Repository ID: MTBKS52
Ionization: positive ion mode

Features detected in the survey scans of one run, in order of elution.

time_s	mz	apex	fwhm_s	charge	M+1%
916	167.993	2.7e1	7	-	-
917	540.562	9.8e1	4	-	-
917	622.637	8.5e1	4	-	-
917	102.507	1.5e1	4	-	-
917	610.630	7.4e1	3	-	-
917	345.249	5.4e1	3	-	-
917	110.024	3.8e1	6	-	-
918	144.986	7.9e1	4	-	-
918	537.528	6.3e1	12	-	-
918	586.555	5.9e1	6	-	-
918	504.463	4.2e1	7	-	-
918	596.270	3.3e1	6	-	-
918	703.682	1.8e1	4	-	-
918	241.897	1.8e1	5	-	-
918	371.108	1.2e2	4	-	-
918	588.565	8.8e1	16	-	-
918	560.521	8.6e1	3	-	-
918	648.632	6.1e1	5	-	-
918	593.589	5.7e1	5	-	-
918	609.620	5.0e1	7	-	-
918	661.665	4.3e1	4	-	-
918	649.649	4.2e1	4	-	-
918	556.207	2.2e1	2	-	-
919	582.612	6.4e1	4	-	-
919	345.241	5.7e1	4	-	-
919	114.016	3.3e1	5	-	-
919	113.967	2.4e1	7	-	-
919	689.666	1.8e1	6	-	-
919	512.525	7.6e1	9	-	-
919	664.666	5.9e1	4	-	-
919	243.893	5.8e1	9	-	-
919	468.457	4.3e1	6	-	-
919	621.613	4.3e1	5	-	-
919	101.012	4.3e1	21	-	-
919	136.027	1.9e1	9	-	-
920	115.966	5.6e1	9	-	-
920	589.550	4.9e1	3	-	-
920	525.506	4.2e1	3	-	-
920	605.594	4.9e1	8	-	-
920	611.622	3.8e1	4	-	-
921	145.964	6.3e1	4	-	-
921	688.671	4.9e1	5	-	-
921	509.498	4.8e1	5	-	-
921	518.471	4.5e1	3	-	-
921	478.417	1.9e1	6	-	-
921	577.563	6.9e1	7	-	-
921	115.969	6.3e1	18	-	-
921	142.993	5.4e1	11	-	-
921	511.514	4.0e1	6	-	-
921	226.962	1.7e1	5	-	-
922	574.547	9.8e1	10	-	-
922	636.656	8.3e1	10	-	-
922	661.649	3.8e1	8	-	-
922	502.434	2.5e1	6	-	-
922	560.523	8.2e1	7	-	-
922	551.538	7.2e1	6	-	-
922	572.526	7.1e1	4	-	-
922	506.274	6.9e1	9	-	-
922	728.696	1.9e1	5	-	-
923	546.509	8.1e1	3	-	-
923	630.601	7.9e1	6	-	-
923	527.239	7.4e1	6	-	-
923	482.483	6.7e1	5	-	-
923	674.661	6.6e1	11	1	55
923	614.568	5.6e1	3	-	-
923	466.428	3.4e1	4	-	-
923	705.717	2.7e1	6	-	-
923	167.990	2.1e1	5	-	-
923	698.655	2.7e1	11	-	-
924	186.989	6.6e1	14	-	-
924	621.623	5.8e1	5	-	-
924	686.676	4.1e1	4	-	-
924	646.642	7.6e1	5	-	-
924	650.673	7.0e1	10	-	-
924	638.674	6.3e1	5	1	55
925	534.510	1.1e2	5	-	-
925	632.625	9.3e1	10	-	-
925	600.544	6.8e1	4	-	-
925	525.526	5.7e1	5	-	-
925	101.012	3.4e1	9	-	-
925	103.962	2.6e1	13	-	-
925	554.562	1.1e2	6	-	-
925	512.527	9.2e1	2	-	-
925	447.262	8.3e1	7	-	-
925	101.073	7.7e1	27	-	-
925	581.587	6.4e1	4	-	-
925	479.446	2.0e1	3	-	-
926	634.633	8.4e1	5	-	-
926	551.551	6.9e1	3	-	-
926	537.537	6.8e1	7	-	-
926	595.604	5.5e1	4	-	-
926	568.584	1.1e2	9	-	-
926	608.613	1.1e2	7	-	-
926	141.991	1.1e2	3	-	-
926	546.512	9.2e1	3	-	-
926	666.691	5.3e1	5	-	-
926	615.599	3.8e1	6	-	-
926	578.200	2.2e1	8	-	-
927	539.548	7.1e1	12	-	-
927	702.695	4.6e1	6	-	-
927	531.499	1.7e1	5	-	-
927	165.999	4.2e1	11	-	-
928	141.984	1.1e2	6	-	-
928	182.970	1.0e2	6	-	-
928	496.493	9.9e1	9	1	34
928	532.492	6.7e1	6	-	-
928	644.608	6.6e1	5	-	-
928	555.579	5.5e1	5	-	-
928	145.959	4.4e1	4	-	-
928	697.687	1.7e1	4	-	-
929	520.502	8.9e1	5	-	-
929	582.603	8.8e1	11	-	-
929	574.537	8.7e1	5	-	-
929	624.632	8.4e1	7	-	-
929	662.666	8.0e1	11	-	-
929	600.563	7.1e1	6	-	-
929	513.522	4.8e1	8	-	-
929	632.624	8.3e1	6	-	-
929	565.561	7.8e1	12	-	-
929	567.555	6.8e1	4	-	-
929	672.649	6.0e1	11	-	-
929	539.193	5.8e1	5	-	-
929	575.550	5.7e1	4	-	-
929	110.022	3.3e1	10	-	-
929	746.734	2.1e1	4	-	-
930	506.262	8.5e1	3	-	-
930	494.480	7.5e1	18	-	-
930	660.649	7.2e1	12	-	-
930	528.559	3.9e1	4	-	-
930	457.342	3.6e1	6	-	-
930	454.437	2.8e1	3	-	-
930	664.688	7.5e1	5	-	-
930	625.648	5.2e1	10	-	-
930	544.503	3.8e1	4	-	-
930	714.687	3.5e1	2	-	-
930	167.988	2.1e1	5	-	-
930	158.971	2.1e1	3	-	-
931	526.538	1.1e2	20	-	-
931	101.075	7.6e1	3	-	-
931	621.611	6.0e1	7	-	-
931	511.505	5.3e1	11	-	-
931	138.979	2.6e1	5	-	-
931	506.271	9.2e1	3	-	-
931	496.500	8.4e1	8	-	-
931	628.595	7.0e1	4	-	-
931	635.633	5.9e1	6	-	-
931	649.666	5.6e1	6	-	-
931	556.571	4.7e1	4	-	-
931	583.592	4.5e1	4	-	-
931	138.984	2.8e1	15	-	-
931	595.211	2.5e1	4	-	-
931	717.727	2.1e1	3	-	-
932	334.316	8.1e1	5	-	-
932	661.648	5.0e1	5	-	-
932	527.241	1.1e2	7	-	-
932	508.497	9.1e1	10	-	-
932	610.640	8.9e1	8	-	-
932	658.642	7.7e1	8	-	-
932	631.597	4.6e1	5	-	-
932	146.985	3.7e1	3	-	-
933	622.634	1.2e2	13	-	-
933	616.592	1.0e2	7	-	-
933	646.632	8.7e1	7	-	-
933	650.663	8.6e1	10	-	-
933	690.701	5.3e1	10	-	-
933	484.496	5.3e1	4	-	-
933	588.559	1.1e2	10	-	-
933	472.488	2.4e1	3	-	-
933	486.520	2.3e1	5	-	-
934	520.497	9.4e1	11	-	-
934	506.479	7.3e1	17	-	-
934	704.724	4.4e1	4	-	-
934	615.558	3.3e1	4	-	-
934	101.508	2.9e1	12	-	-
934	100.959	1.9e1	10	-	-
934	634.642	1.1e2	7	-	-
934	596.615	1.0e2	8	-	-
934	662.676	7.8e1	3	-	-
934	619.610	6.0e1	6	-	-
934	628.583	5.8e1	5	-	-
934	603.572	5.2e1	4	-	-
934	100.013	4.8e1	11	-	-
934	617.574	4.6e1	5	-	-
934	136.024	2.0e1	4	-	-
934	668.169	1.7e1	5	-	-
935	666.685	6.1e1	4	-	-
935	686.663	4.8e1	5	-	-
935	702.681	4.6e1	4	-	-
935	665.672	4.2e1	9	-	-
935	547.509	4.1e1	4	-	-
935	478.446	2.7e1	5	-	-
935	740.696	2.5e1	4	-	-
935	574.538	1.1e2	7	-	-
935	534.509	1.1e2	14	-	-
935	465.265	9.1e1	3	-	-
935	614.558	7.4e1	5	-	-
935	525.522	6.2e1	5	-	-
935	611.652	4.4e1	4	-	-
935	518.477	4.4e1	4	-	-
936	607.605	8.5e1	4	-	-
936	339.346	7.3e1	5	-	-
936	690.688	6.0e1	3	-	-
936	641.617	3.2e1	4	-	-
936	448.263	3.1e1	4	-	-
936	722.731	3.1e1	5	-	-
936	499.489	2.2e1	5	-	-
936	561.514	5.8e1	4	-	-
936	480.469	5.4e1	4	-	-
936	631.609	4.8e1	6	-	-
936	521.477	4.5e1	4	-	-
936	655.610	3.1e1	8	-	-
936	600.408	2.9e1	4	-	-
936	516.437	2.8e1	5	-	-
936	774.791	1.9e1	4	-	-
936	747.746	1.9e1	4	-	-
937	510.504	1.1e2	5	-	-
937	650.668	1.0e2	3	-	-
937	633.624	5.8e1	8	-	-
937	114.017	2.2e1	7	-	-
937	627.168	2.0e1	4	-	-
937	530.450	2.0e1	5	-	-
937	165.992	3.4e1	5	-	-
937	486.507	3.0e1	5	-	-
938	582.599	1.1e2	7	-	-
938	647.643	5.3e1	5	-	-
938	365.120	1.8e1	5	-	-
938	610.628	9.7e1	8	-	-
938	638.663	7.1e1	5	-	-
938	442.445	1.6e1	4	-	-
939	506.268	9.9e1	10	-	-
939	577.560	8.2e1	17	-	-
939	512.526	8.1e1	4	-	-
939	223.995	6.5e1	4	-	-
939	145.960	5.0e1	15	-	-
939	243.893	3.4e1	4	-	-
939	616.583	1.1e2	5	-	-
939	465.273	1.0e2	11	-	-
939	560.520	9.7e1	9	-	-
939	630.601	9.1e1	3	-	-
939	664.677	8.6e1	5	-	-
939	496.493	8.4e1	4	-	-
939	613.555	3.2e1	4	-	-
939	754.740	2.4e1	7	-	-
939	471.337	2.1e1	5	-	-
940	662.660	8.6e1	6	-	-
940	384.351	8.0e1	4	-	-
940	617.594	6.8e1	7	-	-
940	569.587	5.2e1	3	-	-
940	738.703	1.9e1	5	-	-
940	464.431	1.7e1	4	-	-
940	553.562	8.4e1	3	-	-
940	629.595	4.3e1	5	-	-
940	142.994	3.7e1	12	-	-
940	677.662	2.9e1	4	-	-
940	110.024	1.8e1	4	-	-
941	603.575	7.1e1	4	-	-
941	506.475	6.0e1	4	-	-
941	584.601	5.1e1	4	-	-
941	544.504	4.6e1	4	-	-
941	599.521	3.5e1	6	-	-
941	742.719	2.3e1	4	-	-
941	149.935	1.7e1	10	-	-
941	482.467	6.5e1	4	-	-
941	589.556	6.3e1	8	-	-
942	579.577	9.6e1	16	-	-
942	186.990	6.9e1	12	-	-
942	678.718	6.3e1	4	-	-
942	702.686	4.6e1	4	-	-
942	243.890	3.5e1	5	-	-
942	525.524	8.4e1	6	-	-
942	182.973	6.8e1	6	-	-
942	609.620	5.2e1	5	-	-
942	186.978	3.9e1	4	-	-
942	706.722	3.5e1	5	-	-
942	454.458	2.2e1	7	-	-
943	546.507	8.8e1	9	-	-
943	456.455	2.8e1	3	-	-
943	588.563	1.2e2	4	-	-
943	591.579	8.7e1	18	-	-
943	614.576	7.1e1	5	-	-
943	652.671	7.0e1	3	-	-
943	141.001	6.6e1	4	-	-
943	497.480	3.4e1	3	-	-
943	468.467	3.3e1	5	-	-
943	490.460	2.7e1	4	-	-
944	508.491	9.6e1	10	-	-
944	447.255	9.2e1	8	-	-
944	144.989	8.5e1	15	-	-
944	496.500	7.8e1	6	-	-
944	659.658	4.5e1	3	-	-
944	602.581	1.1e2	4	-	-
944	365.278	5.8e1	6	-	-
944	700.674	5.4e1	13	-	-
944	677.680	4.5e1	4	-	-
944	720.717	3.8e1	6	-	-
945	638.659	1.0e2	9	-	-
945	610.621	1.0e2	5	-	-
945	645.624	5.1e1	5	-	-
945	584.507	3.3e1	5	-	-
945	226.959	2.9e1	3	-	-
945	624.640	1.2e2	8	-	-
945	632.613	1.2e2	8	1	56
945	581.595	8.9e1	18	-	-
945	523.512	5.9e1	4	-	-
945	556.585	5.5e1	6	-	-
945	468.455	3.8e1	3	-	-
945	138.980	2.1e1	8	-	-
946	407.338	9.7e1	4	-	-
946	476.419	1.8e1	6	-	-
946	632.626	1.2e2	11	-	-
946	675.663	5.5e1	3	-	-
946	384.351	4.7e1	5	-	-
946	521.490	4.4e1	6	-	-
946	685.650	3.9e1	3	-	-
946	733.731	2.5e1	6	-	-
946	713.673	2.4e1	6	-	-
947	574.543	1.1e2	5	-	-
947	510.515	1.0e2	4	-	-
947	560.528	1.0e2	7	-	-
947	660.659	9.7e1	11	-	-
947	397.224	9.3e1	4	-	-
947	551.533	9.0e1	3	-	-
947	553.556	8.1e1	6	-	-
947	569.576	7.3e1	5	-	-
947	498.502	6.7e1	16	-	-
947	688.672	6.6e1	5	-	-
947	541.547	4.8e1	6	-	-
947	677.695	4.6e1	7	-	-
947	146.987	3.3e1	4	-	-
947	464.421	1.9e1	5	-	-
947	114.019	1.7e1	5	-	-
947	512.522	9.0e1	4	-	-
947	143.965	8.8e1	19	-	-
947	605.590	8.2e1	12	-	-
947	565.551	8.0e1	4	-	-
947	649.642	6.5e1	5	-	-
947	617.582	6.4e1	5	-	-
947	723.726	1.9e1	5	-	-
948	652.669	8.6e1	4	-	-
948	678.706	7.8e1	5	-	-
948	569.594	7.2e1	4	-	-
948	656.618	6.8e1	8	-	-
948	583.598	6.6e1	2	-	-
948	537.523	6.2e1	4	-	-
948	623.616	6.2e1	6	-	-
948	572.527	5.9e1	3	-	-
948	730.736	3.4e1	4	-	-
948	621.623	8.6e1	10	-	-
948	466.438	3.5e1	3	-	-
948	712.686	2.9e1	4	-	-
949	534.518	9.8e1	8	-	-
949	666.680	7.8e1	6	-	-
949	584.609	6.0e1	4	-	-
949	518.477	5.6e1	7	-	-
949	648.658	1.1e2	5	-	-
949	650.668	1.1e2	8	-	-
949	647.635	6.1e1	5	-	-
949	680.692	5.6e1	7	-	-
949	311.261	3.6e1	8	-	-
949	504.460	3.6e1	12	-	-
950	674.666	7.7e1	5	-	-
950	551.547	7.7e1	5	-	-
950	637.647	7.2e1	6	-	-
950	549.519	5.4e1	6	-	-
950	595.242	4.3e1	4	-	-
950	650.660	1.1e2	9	-	-
950	630.619	1.0e2	4	-	-
950	553.563	8.0e1	5	-	-
950	141.991	6.7e1	8	-	-
950	601.559	5.2e1	4	-	-
950	558.506	5.0e1	7	-	-
951	593.588	1.1e2	16	-	-
951	512.528	9.1e1	3	-	-
951	676.678	8.5e1	3	-	-
951	642.618	8.4e1	4	-	-
951	546.505	8.2e1	11	-	-
951	555.570	7.5e1	6	-	-
951	586.551	7.0e1	11	-	-
951	138.985	1.5e1	7	-	-
951	616.594	1.1e2	6	-	-
951	496.491	8.0e1	10	-	-
951	485.352	4.1e1	7	-	-
951	158.976	3.7e1	7	-	-
952	510.504	1.1e2	6	-	-
952	508.500	8.2e1	10	-	-
952	670.636	5.9e1	7	-	-
952	671.642	4.4e1	8	-	-
952	136.028	2.4e1	3	-	-
952	656.616	6.2e1	2	-	-
952	444.465	1.6e1	4	-	-
953	534.505	9.7e1	7	-	-
953	607.606	9.2e1	5	-	-
953	583.603	5.2e1	5	-	-
953	711.641	2.8e1	5	-	-
953	610.631	1.1e2	5	-	-
953	624.653	9.6e1	4	-	-
953	605.587	8.3e1	5	-	-
953	688.676	7.1e1	5	-	-
954	635.635	9.0e1	7	-	-
954	714.685	4.6e1	4	-	-
